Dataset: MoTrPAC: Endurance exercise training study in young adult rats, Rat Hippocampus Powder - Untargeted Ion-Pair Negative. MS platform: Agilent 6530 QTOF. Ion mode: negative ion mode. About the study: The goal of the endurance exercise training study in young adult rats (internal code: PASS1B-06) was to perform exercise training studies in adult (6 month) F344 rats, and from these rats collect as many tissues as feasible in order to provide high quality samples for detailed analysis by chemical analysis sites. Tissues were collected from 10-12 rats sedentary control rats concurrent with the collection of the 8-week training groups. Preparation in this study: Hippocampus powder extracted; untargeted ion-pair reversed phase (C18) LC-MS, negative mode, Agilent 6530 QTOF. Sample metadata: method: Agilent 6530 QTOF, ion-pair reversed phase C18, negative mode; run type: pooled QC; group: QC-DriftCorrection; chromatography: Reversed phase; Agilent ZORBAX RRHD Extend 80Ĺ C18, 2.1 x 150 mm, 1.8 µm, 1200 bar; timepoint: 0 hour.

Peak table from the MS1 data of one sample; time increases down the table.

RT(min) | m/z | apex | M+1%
2.40 | 713.223 | 1.0e3 | -
2.40 | 517.138 | 9.8e2 | -
2.40 | 683.118 | 9.3e2 | -
2.40 | 130.088 | 8.4e2 | -
2.40 | 461.121 | 7.6e2 | -
2.41 | 631.221 | 2.4e3 | 38
2.41 | 478.142 | 2.2e3 | -
2.41 | 671.322 | 1.5e3 | -
2.41 | 564.182 | 1.3e3 | -
2.41 | 694.204 | 1.3e3 | -
2.41 | 718.254 | 1.3e3 | -
2.41 | 494.110 | 1.3e3 | -
2.41 | 430.077 | 1.2e3 | -
2.41 | 529.176 | 1.2e3 | -
2.41 | 540.045 | 1.1e3 | -
2.41 | 827.220 | 1.1e3 | -
2.41 | 807.179 | 1.1e3 | -
2.41 | 796.248 | 1.0e3 | -
2.41 | 809.250 | 1.0e3 | -
2.41 | 618.221 | 9.7e2 | -
2.41 | 490.096 | 9.3e2 | -
2.41 | 215.065 | 9.3e2 | -
2.41 | 588.211 | 9.2e2 | -
2.41 | 653.200 | 8.7e2 | -
2.41 | 867.318 | 8.5e2 | -
2.41 | 800.261 | 8.3e2 | -
2.41 | 815.260 | 8.1e2 | -
2.41 | 612.045 | 7.3e2 | -
2.41 | 693.186 | 6.7e2 | -
2.43 | 212.090 | 1.7e3 | -
2.43 | 662.189 | 1.6e3 | -
2.43 | 509.114 | 1.5e3 | -
2.43 | 546.041 | 1.2e3 | -
2.43 | 543.050 | 1.0e3 | -
2.43 | 342.988 | 1.0e3 | -
2.43 | 831.230 | 8.8e2 | -
2.43 | 872.229 | 8.7e2 | -
2.43 | 539.128 | 7.9e2 | -
2.43 | 545.048 | 7.7e2 | -
2.45 | 554.128 | 1.9e3 | -
2.45 | 647.182 | 1.3e3 | -
2.45 | 536.060 | 1.3e3 | -
2.45 | 1051.946 | 1.0e3 | -
2.45 | 552.056 | 1.0e3 | -
2.45 | 360.999 | 8.1e2 | -
2.46 | 576.109 | 2.1e3 | -
2.46 | 99.926 | 1.1e3 | -
2.48 | 565.033 | 1.2e3 | -
2.50 | 423.033 | 1.3e3 | -
2.50 | 710.045 | 1.0e3 | -
2.50 | 1040.038 | 9.0e2 | -
2.50 | 483.050 | 6.7e2 | -
2.51 | 505.037 | 1.3e3 | -
2.51 | 728.023 | 6.8e2 | -
2.53 | 982.017 | 1.0e3 | -
2.53 | 616.087 | 9.3e2 | -
2.53 | 523.010 | 8.2e2 | -
2.56 | 620.999 | 1.1e3 | -
2.56 | 545.006 | 8.5e2 | -
2.56 | 703.001 | 6.7e2 | -
2.58 | 720.974 | 1.1e3 | -
2.58 | 658.944 | 9.3e2 | -
2.58 | 660.943 | 6.7e2 | -
2.60 | 480.985 | 1.0e3 | -
2.60 | 650.929 | 9.6e2 | -
2.60 | 538.998 | 9.6e2 | -
2.60 | 812.934 | 7.8e2 | -
2.60 | 587.004 | 6.6e2 | -
2.61 | 640.966 | 1.0e3 | -
2.61 | 714.962 | 9.1e2 | -
2.61 | 627.016 | 9.1e2 | -
2.61 | 740.945 | 7.2e2 | -
2.61 | 796.965 | 7.2e2 | -
2.63 | 463.012 | 1.2e3 | -
2.66 | 556.970 | 1.6e3 | -
2.66 | 545.015 | 8.4e2 | -
2.66 | 738.939 | 8.3e2 | -
2.66 | 562.988 | 8.3e2 | -
2.66 | 878.963 | 7.1e2 | -
2.68 | 638.973 | 1.9e3 | -
2.68 | 732.929 | 8.3e2 | -
2.70 | 580.987 | 1.0e3 | -
2.70 | 217.003 | 8.7e2 | -
2.70 | 734.925 | 8.0e2 | -
2.70 | 634.889 | 7.1e2 | -
2.70 | 716.940 | 6.6e2 | -
2.80 | 1039.931 | 7.3e2 | -
2.81 | 982.987 | 7.5e2 | -
2.96 | 463.011 | 1.0e3 | -
3.09 | 216.854 | 1.5e3 | -
3.13 | 158.940 | 2.6e3 | -
3.19 | 574.948 | 7.7e2 | -
3.19 | 816.918 | 7.4e2 | -
3.21 | 674.938 | 6.7e2 | -
3.23 | 694.918 | 6.9e2 | -
3.24 | 558.968 | 8.5e2 | -
3.24 | 621.001 | 7.6e2 | -
3.24 | 774.922 | 7.0e2 | -
3.28 | 965.999 | 8.1e2 | -
3.29 | 640.962 | 6.8e2 | -
3.31 | 598.958 | 1.0e3 | -
3.41 | 656.948 | 6.7e2 | -
3.43 | 199.851 | 7.9e2 | -
3.54 | 535.154 | 8.1e2 | -
3.54 | 117.929 | 7.3e2 | -
3.58 | 636.072 | 8.0e2 | -
3.59 | 700.047 | 1.0e3 | -
3.61 | 353.025 | 8.1e2 | -
3.61 | 332.049 | 7.1e2 | -
3.64 | 133.924 | 1.4e3 | -
3.66 | 349.019 | 1.3e3 | -
3.66 | 678.063 | 7.5e2 | -
3.68 | 247.972 | 1.2e3 | -
3.69 | 346.010 | 7.3e2 | -
3.71 | 1040.035 | 8.2e2 | -
3.73 | 165.961 | 9.2e2 | -
3.73 | 1067.049 | 7.3e2 | -
3.73 | 202.985 | 7.1e2 | -
3.74 | 181.976 | 1.8e3 | -
3.74 | 267.073 | 9.8e2 | -
3.74 | 293.101 | 9.3e2 | -
3.76 | 184.972 | 3.3e3 | -
3.76 | 185.971 | 1.5e3 | -
3.76 | 130.929 | 1.4e3 | -
3.76 | 243.976 | 1.2e3 | -
3.78 | 98.025 | 1.5e3 | -
3.79 | 478.099 | 7.6e2 | -
3.81 | 331.046 | 3.5e3 | -
3.81 | 415.129 | 8.7e2 | -
3.81 | 198.956 | 7.0e2 | -
3.83 | 100.933 | 3.4e3 | -
3.83 | 246.973 | 3.3e3 | -
3.84 | 500.081 | 7.5e2 | -
3.88 | 515.045 | 9.9e2 | -
3.88 | 707.064 | 7.4e2 | -
3.89 | 1079.940 | 1.4e3 | -
3.89 | 718.016 | 8.4e2 | -
3.89 | 722.029 | 7.3e2 | -
3.89 | 906.029 | 6.6e2 | -
3.99 | 118.925 | 9.4e2 | -
4.01 | 194.905 | 7.1e2 | -
4.06 | 158.939 | 2.6e3 | 21
4.06 | 1051.947 | 9.0e2 | -
4.06 | 130.944 | 8.7e2 | -
4.08 | 102.976 | 1.2e3 | -
4.08 | 955.970 | 6.6e2 | -
4.13 | 217.003 | 7.3e2 | -
4.23 | 415.120 | 1.1e3 | -
4.24 | 586.106 | 7.1e2 | -
4.28 | 229.962 | 1.0e3 | -
4.28 | 131.916 | 7.4e2 | -
4.29 | 113.926 | 1.1e3 | -
4.29 | 141.981 | 6.7e2 | -
4.31 | 88.041 | 1.1e3 | -
4.31 | 117.921 | 9.7e2 | -
4.33 | 132.030 | 3.5e3 | -
4.33 | 436.052 | 2.2e3 | 21
4.33 | 133.924 | 1.5e3 | -
4.33 | 622.001 | 1.5e3 | -
4.33 | 639.974 | 6.6e2 | -
4.34 | 125.965 | 3.1e3 | -
4.34 | 318.986 | 9.7e2 | -
4.34 | 320.987 | 9.4e2 | -
4.34 | 641.972 | 7.8e2 | -
4.36 | 101.933 | 1.1e3 | -
4.36 | 169.955 | 1.0e3 | -
4.36 | 643.983 | 6.9e2 | -
4.36 | 317.982 | 6.7e2 | -
4.39 | 165.006 | 1.0e3 | -
4.44 | 498.173 | 1.2e3 | 35
4.48 | 465.058 | 6.8e2 | -
4.48 | 201.958 | 6.7e2 | -
4.51 | 216.854 | 1.4e3 | -
4.51 | 183.016 | 7.5e2 | -
4.61 | 234.976 | 7.2e2 | -
4.63 | 580.025 | 7.4e2 | -
4.64 | 199.852 | 1.2e3 | -
4.66 | 102.976 | 1.5e3 | -
4.66 | 427.118 | 8.8e2 | -
4.67 | 118.925 | 1.4e3 | -
4.67 | 1062.016 | 8.6e2 | -
4.69 | 955.973 | 2.2e3 | 32
4.69 | 1040.036 | 2.2e3 | -
4.69 | 1122.957 | 2.1e3 | 39
4.69 | 1051.945 | 2.1e3 | 35
4.69 | 983.004 | 1.2e3 | -
4.69 | 442.083 | 9.6e2 | -
4.69 | 351.133 | 8.0e2 | -
4.69 | 117.929 | 7.6e2 | -
4.69 | 201.958 | 7.5e2 | -
4.69 | 524.087 | 7.4e2 | -
4.69 | 634.981 | 7.2e2 | -
4.71 | 130.945 | 1.6e3 | -
4.71 | 246.076 | 8.3e2 | -
4.71 | 498.021 | 7.5e2 | -
4.76 | 965.998 | 8.5e2 | -
4.76 | 217.004 | 7.5e2 | -
4.77 | 159.940 | 1.2e3 | -
4.82 | 1122.966 | 6.8e2 | -
4.84 | 652.179 | 8.4e2 | -
4.86 | 529.923 | 7.2e2 | -
4.91 | 976.210 | 1.1e3 | -
4.91 | 132.924 | 9.1e2 | -
4.91 | 607.038 | 7.7e2 | -
4.91 | 620.137 | 7.0e2 | -
4.92 | 997.188 | 1.7e3 | -
4.92 | 601.039 | 1.0e3 | -
4.92 | 585.073 | 6.6e2 | -
4.94 | 428.027 | 2.6e3 | -
4.94 | 645.088 | 1.8e3 | -
4.94 | 1013.151 | 8.1e2 | -
4.96 | 975.206 | 2.8e3 | -
4.96 | 548.125 | 2.2e3 | 33
4.96 | 634.152 | 1.0e3 | -
4.96 | 651.105 | 7.0e2 | -
4.97 | 569.103 | 3.2e3 | -
4.97 | 115.921 | 9.9e2 | -
4.97 | 627.017 | 8.4e2 | -
4.97 | 234.975 | 6.6e2 | -
5.11 | 134.895 | 1.4e3 | -
5.17 | 234.977 | 7.9e2 | -
5.17 | 687.907 | 6.6e2 | -
5.26 | 544.981 | 1.6e3 | -
5.26 | 656.958 | 7.0e2 | -
5.27 | 891.114 | 3.0e3 | 33
5.29 | 913.095 | 1.0e3 | 43
5.29 | 966.006 | 9.5e2 | 64
5.29 | 543.020 | 9.5e2 | -
5.29 | 549.038 | 7.0e2 | -
5.29 | 557.986 | 6.8e2 | -
5.31 | 560.995 | 1.0e3 | -
5.31 | 558.994 | 9.3e2 | -
5.31 | 951.042 | 6.8e2 | -
5.36 | 779.120 | 7.5e2 | -
5.37 | 333.060 | 1.1e3 | -
5.42 | 135.030 | 2.8e3 | -
5.46 | 1056.033 | 6.7e2 | -
5.49 | 648.201 | 7.6e2 | -
5.54 | 435.958 | 1.2e3 | -
5.54 | 517.976 | 1.2e3 | -
5.56 | 595.937 | 1.9e3 | -
5.56 | 569.065 | 1.9e3 | -
5.56 | 695.964 | 1.4e3 | -
5.56 | 696.970 | 1.1e3 | -
5.57 | 599.994 | 1.1e3 | 60
5.57 | 499.967 | 1.1e3 | -
5.57 | 659.018 | 8.3e2 | -
5.57 | 759.046 | 7.3e2 | -
5.59 | 596.943 | 1.9e3 | -
5.59 | 465.065 | 1.6e3 | -
5.61 | 792.940 | 1.2e3 | 42
5.61 | 842.892 | 8.6e2 | -
5.62 | 961.991 | 7.2e2 | -
5.64 | 597.949 | 9.9e2 | -
5.64 | 575.968 | 9.2e2 | -
5.64 | 630.899 | 7.6e2 | -
5.66 | 648.199 | 1.6e3 | 53
5.66 | 189.004 | 7.2e2 | -
5.67 | 895.982 | 1.6e3 | 74
5.67 | 129.019 | 1.4e3 | -
5.67 | 57.035 | 1.2e3 | -
5.67 | 739.969 | 8.7e2 | -
5.67 | 59.015 | 8.6e2 | -
5.69 | 494.021 | 1.6e3 | -
5.69 | 266.091 | 1.5e3 | -
5.69 | 99.009 | 1.5e3 | -
5.69 | 723.976 | 1.3e3 | -
5.69 | 647.138 | 1.3e3 | -
5.69 | 919.971 | 9.9e2 | -
5.69 | 721.963 | 9.2e2 | -
5.69 | 112.988 | 9.1e2 | -
5.69 | 401.954 | 8.6e2 | -
5.69 | 828.909 | 7.8e2 | -
5.69 | 111.009 | 7.2e2 | -
5.69 | 826.899 | 6.7e2 | -
5.71 | 173.009 | 3.3e3 | -
5.71 | 87.010 | 1.7e3 | -
5.71 | 632.911 | 7.8e2 | -
5.72 | 134.047 | 3.0e3 | -
5.72 | 738.202 | 2.5e3 | 34
5.72 | 1109.306 | 1.1e3 | -
5.72 | 115.004 | 1.1e3 | -
5.72 | 815.040 | 8.7e2 | -
5.72 | 722.965 | 8.3e2 | -
5.74 | 380.030 | 1.6e3 | -
5.74 | 516.008 | 1.1e3 | -
5.74 | 699.038 | 1.0e3 | -
5.74 | 690.023 | 9.4e2 | -
5.76 | 645.122 | 1.7e3 | -
5.76 | 462.034 | 1.3e3 | -
5.76 | 422.926 | 1.1e3 | -
5.76 | 512.029 | 1.0e3 | -
5.76 | 668.100 | 6.6e2 | -
5.77 | 471.106 | 1.0e3 | -
5.77 | 607.964 | 8.7e2 | -
5.77 | 623.966 | 7.1e2 | -
5.86 | 147.030 | 1.2e3 | -
5.87 | 209.031 | 3.5e3 | -
5.87 | 540.118 | 1.5e3 | -
5.89 | 1023.977 | 2.2e3 | 20
5.89 | 522.108 | 2.0e3 | -
5.89 | 966.001 | 1.7e3 | 32
5.89 | 102.976 | 1.1e3 | -
5.91 | 1135.336 | 1.6e3 | 49
5.91 | 429.059 | 1.2e3 | -
5.92 | 526.034 | 7.0e2 | -
5.94 | 722.990 | 3.2e3 | -
5.94 | 504.053 | 1.9e3 | -
5.94 | 1017.968 | 1.1e3 | -
5.94 | 1112.023 | 9.0e2 | -
5.94 | 625.012 | 8.5e2 | -
5.94 | 897.980 | 7.1e2 | -
5.96 | 680.045 | 3.4e3 | 26
5.96 | 541.790 | 2.7e3 | -
5.96 | 888.631 | 2.4e3 | -
5.96 | 820.966 | 2.1e3 | 26
5.96 | 443.812 | 1.9e3 | -
5.96 | 512.835 | 1.6e3 | -
5.96 | 790.655 | 1.4e3 | -
5.96 | 314.907 | 1.4e3 | -
5.96 | 635.773 | 8.3e2 | -
5.96 | 730.181 | 8.2e2 | -
5.97 | 560.141 | 3.7e3 | 26
5.97 | 510.860 | 1.8e3 | -
5.97 | 722.779 | 7.8e2 | -
5.99 | 618.162 | 2.6e3 | -
5.99 | 716.140 | 2.5e3 | -
5.99 | 526.825 | 1.8e3 | -
5.99 | 428.849 | 1.2e3 | -
5.99 | 611.144 | 9.6e2 | -
5.99 | 608.836 | 9.6e2 | -
5.99 | 388.066 | 8.5e2 | -
5.99 | 860.707 | 8.3e2 | -
5.99 | 759.727 | 7.3e2 | -
5.99 | 857.705 | 7.2e2 | -
5.99 | 828.749 | 6.6e2 | -
6.01 | 412.883 | 2.6e3 | -
6.01 | 624.802 | 2.5e3 | -
6.01 | 800.003 | 1.8e3 | -
6.01 | 836.098 | 1.7e3 | -
6.01 | 642.125 | 9.1e2 | -
6.01 | 934.073 | 8.5e2 | -
6.02 | 630.818 | 2.9e3 | -
6.02 | 842.738 | 2.7e3 | -
6.02 | 728.793 | 1.4e3 | -
6.02 | 702.031 | 9.7e2 | -
6.02 | 858.699 | 7.2e2 | -
6.02 | 808.029 | 6.7e2 | -
6.04 | 744.761 | 3.3e3 | -
6.04 | 532.842 | 1.8e3 | -
6.04 | 962.698 | 1.2e3 | -
6.04 | 750.777 | 1.0e3 | -
6.04 | 956.678 | 9.5e2 | -
6.04 | 434.862 | 8.5e2 | -
6.06 | 136.892 | 2.6e3 | -
6.06 | 646.782 | 1.2e3 | -
6.06 | 864.720 | 1.2e3 | -
6.09 | 766.743 | 8.7e2 | -
6.09 | 652.802 | 7.7e2 | -
6.11 | 135.895 | 1.1e3 | -
6.14 | 124.992 | 1.1e3 | -
6.19 | 808.839 | 9.5e2 | -
6.19 | 476.959 | 9.2e2 | -
6.19 | 954.921 | 8.0e2 | -
6.19 | 688.878 | 6.8e2 | -
6.21 | 850.931 | 1.2e3 | -
6.21 | 694.893 | 1.2e3 | -
6.21 | 574.935 | 6.8e2 | -
6.22 | 958.974 | 1.5e3 | -
6.22 | 1012.979 | 1.4e3 | -
6.22 | 872.912 | 1.1e3 | -
6.22 | 153.869 | 1.1e3 | -
6.22 | 356.999 | 1.0e3 | -
6.24 | 856.947 | 2.6e3 | -
6.24 | 758.970 | 2.4e3 | 29
6.24 | 1018.997 | 2.2e3 | 23
6.24 | 970.886 | 1.3e3 | -
6.24 | 976.906 | 1.2e3 | -
6.24 | 878.926 | 9.6e2 | -
6.25 | 921.022 | 2.2e3 | -
6.25 | 736.987 | 2.2e3 | -
6.25 | 779.080 | 2.2e3 | -
6.25 | 1181.052 | 1.6e3 | -
6.25 | 1138.954 | 1.3e3 | -
6.25 | 1034.967 | 1.2e3 | -
6.25 | 660.992 | 1.1e3 | -
6.25 | 752.953 | 9.5e2 | -
6.25 | 1132.939 | 8.5e2 | -
6.25 | 654.974 | 8.3e2 | -
6.25 | 1197.019 | 7.8e2 | -
6.25 | 1056.951 | 7.1e2 | -
6.25 | 1175.036 | 7.0e2 | 48
6.27 | 259.023 | 2.4e3 | -
6.27 | 1083.076 | 1.9e3 | 55
6.27 | 1040.979 | 1.1e3 | -
6.27 | 817.036 | 1.0e3 | -
6.27 | 823.044 | 1.0e3 | -
6.27 | 936.988 | 6.9e2 | -
6.29 | 541.034 | 2.3e3 | -
6.32 | 899.040 | 1.5e3 | -
